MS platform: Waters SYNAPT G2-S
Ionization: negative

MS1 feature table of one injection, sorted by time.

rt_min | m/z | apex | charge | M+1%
8.68 | 260.914 | 2.0e2 | - | -
8.76 | 371.243 | 1.4e3 | - | -
8.76 | 328.903 | 5.5e2 | - | -
8.76 | 266.151 | 5.2e2 | - | -
8.76 | 269.212 | 5.1e2 | - | -
8.76 | 203.002 | 2.1e2 | - | -
8.82 | 146.923 | 3.6e2 | - | -
8.90 | 309.173 | 5.9e2 | - | -
8.90 | 187.941 | 3.7e2 | - | -
8.90 | 331.174 | 3.4e2 | - | -
8.90 | 312.171 | 2.8e2 | - | -
8.90 | 113.988 | 1.3e2 | - | -
8.95 | 186.877 | 1.4e2 | - | -
9.03 | 250.144 | 6.4e2 | - | -
9.03 | 263.104 | 3.8e2 | - | -
9.09 | 267.144 | 1.9e2 | - | -
9.15 | 367.244 | 1.5e3 | - | -
9.15 | 411.241 | 2.6e2 | - | -
9.15 | 254.923 | 2.3e2 | - | -
9.23 | 107.050 | 3.3e2 | - | -
9.23 | 277.144 | 2.2e2 | - | -
9.29 | 297.243 | 2.2e3 | - | -
9.29 | 309.146 | 1.4e3 | - | -
9.29 | 407.186 | 1.2e3 | - | -
9.29 | 294.830 | 3.8e2 | - | -
9.29 | 412.859 | 1.7e2 | - | -
9.36 | 330.899 | 2.9e2 | - | -
9.42 | 197.991 | 2.9e2 | - | -
9.42 | 421.225 | 2.4e2 | - | -
9.50 | 114.934 | 9.3e2 | - | -
9.50 | 377.271 | 7.9e2 | - | -
9.50 | 326.902 | 7.7e2 | - | -
9.50 | 258.915 | 6.0e2 | - | -
9.50 | 630.794 | 5.4e2 | - | -
9.50 | 196.026 | 4.9e2 | - | -
9.50 | 766.768 | 4.4e2 | - | -
9.50 | 191.019 | 3.9e2 | - | -
9.50 | 172.992 | 3.6e2 | - | -
9.50 | 378.276 | 3.4e2 | - | -
9.50 | 180.900 | 3.2e2 | - | -
9.50 | 475.173 | 2.6e2 | - | -
9.56 | 307.194 | 1.9e3 | 1 | 23
9.56 | 216.854 | 1.3e3 | 1 | 20
9.56 | 118.927 | 8.5e2 | - | -
9.56 | 256.846 | 8.2e2 | - | -
9.56 | 394.889 | 7.7e2 | - | -
9.56 | 478.847 | 5.2e2 | - | -
9.56 | 195.906 | 5.1e2 | - | -
9.56 | 212.002 | 5.0e2 | - | -
9.56 | 177.903 | 4.8e2 | - | -
9.56 | 100.926 | 4.0e2 | - | -
9.56 | 309.153 | 3.7e2 | - | -
9.56 | 353.199 | 3.4e2 | - | -
9.56 | 181.072 | 3.3e2 | - | -
9.56 | 408.190 | 3.0e2 | - | -
9.56 | 171.947 | 2.9e2 | - | -
9.56 | 275.886 | 2.7e2 | - | -
9.56 | 714.755 | 2.6e2 | - | -
9.56 | 196.902 | 2.5e2 | - | -
9.56 | 188.987 | 2.4e2 | - | -
9.56 | 159.893 | 2.3e2 | - | -
9.56 | 112.052 | 2.2e2 | - | -
9.56 | 491.358 | 2.2e2 | - | -
9.56 | 225.955 | 1.7e2 | - | -
9.56 | 160.937 | 1.5e2 | - | -
9.62 | 427.177 | 2.1e3 | - | -
9.62 | 342.872 | 1.3e3 | - | -
9.62 | 271.227 | 1.2e3 | - | -
9.62 | 426.833 | 6.4e2 | - | -
9.62 | 698.782 | 4.2e2 | - | -
9.62 | 510.882 | 3.7e2 | - | -
9.62 | 834.750 | 3.3e2 | - | -
9.62 | 814.686 | 3.0e2 | - | -
9.62 | 477.197 | 2.9e2 | - | -
9.62 | 805.623 | 2.3e2 | - | -
9.62 | 724.869 | 2.3e2 | - | -
9.62 | 266.852 | 2.3e2 | - | -
9.62 | 165.979 | 2.2e2 | - | -
9.70 | 190.928 | 7.2e2 | - | -
9.70 | 246.038 | 6.9e2 | - | -
9.70 | 199.851 | 5.7e2 | - | -
9.70 | 578.778 | 4.6e2 | - | -
9.70 | 272.883 | 4.2e2 | - | -
9.70 | 416.870 | 3.8e2 | - | -
9.70 | 184.916 | 3.0e2 | - | -
9.70 | 764.757 | 2.8e2 | - | -
9.70 | 720.698 | 2.4e2 | - | -
9.70 | 453.923 | 2.1e2 | - | -
9.70 | 784.739 | 1.9e2 | - | -
9.76 | 337.205 | 1.9e3 | 1 | 17
9.76 | 410.860 | 6.8e2 | - | -
9.76 | 154.947 | 5.2e2 | - | -
9.76 | 585.362 | 4.0e2 | - | -
9.76 | 772.712 | 2.6e2 | - | -
9.76 | 322.796 | 2.6e2 | - | -
9.76 | 222.871 | 2.5e2 | - | -
9.76 | 300.810 | 2.3e2 | - | -
9.76 | 774.707 | 1.9e2 | - | -
9.84 | 101.934 | 9.6e2 | - | -
9.84 | 746.706 | 4.9e2 | - | -
